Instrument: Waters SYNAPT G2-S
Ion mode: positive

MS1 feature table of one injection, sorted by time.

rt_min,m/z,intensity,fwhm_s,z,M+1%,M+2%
3.14,171.149,3.1e2,3,-,-,-
3.15,274.177,2.8e2,3,-,-,-
3.15,158.012,2.3e2,1,-,-,-
3.15,296.091,2.0e2,2,-,-,-
3.15,345.283,3.6e2,2,-,-,-
3.15,194.116,2.7e2,1,-,-,-
3.15,205.664,2.1e2,3,-,-,-
3.15,489.261,2.0e2,1,-,-,-
3.16,147.010,4.4e2,3,-,-,-
3.16,136.062,3.0e2,1,-,-,-
3.16,279.092,2.5e2,1,-,-,-
3.18,688.154,2.4e2,1,-,-,-
3.19,341.095,2.4e2,2,-,-,-
3.19,244.641,2.0e2,2,-,-,-
3.19,448.253,4.3e2,3,-,-,-
3.19,158.998,2.1e2,1,-,-,-
3.20,150.112,1.9e2,2,-,-,-
3.21,274.681,2.1e2,1,-,-,-
3.21,325.211,2.0e2,4,-,-,-
3.22,111.092,3.9e2,1,-,-,-
3.22,140.002,3.9e2,2,-,-,-
3.23,175.624,3.9e2,2,-,-,-
3.23,274.181,3.2e2,1,-,-,-
3.23,205.162,3.7e2,1,-,-,-
3.23,333.147,2.0e2,2,-,-,-
3.24,171.149,3.1e2,3,-,-,-
3.25,170.128,3.3e2,1,-,-,-
3.26,279.092,2.3e2,1,-,-,-
3.26,348.067,2.7e2,1,-,-,-
3.26,477.261,2.0e2,1,-,-,-
3.27,492.277,3.2e2,1,-,-,-
3.27,491.272,3.1e2,1,-,-,-
3.27,205.663,2.1e2,2,-,-,-
3.28,194.117,2.2e2,6,-,-,-
3.28,634.316,2.1e2,1,-,-,-
3.29,111.092,2.7e2,3,-,-,-
3.29,274.177,3.8e2,2,2,25,-
3.32,348.069,4.2e2,6,-,-,-
3.34,175.626,2.5e2,2,-,-,-
3.35,158.013,2.0e2,2,-,-,-
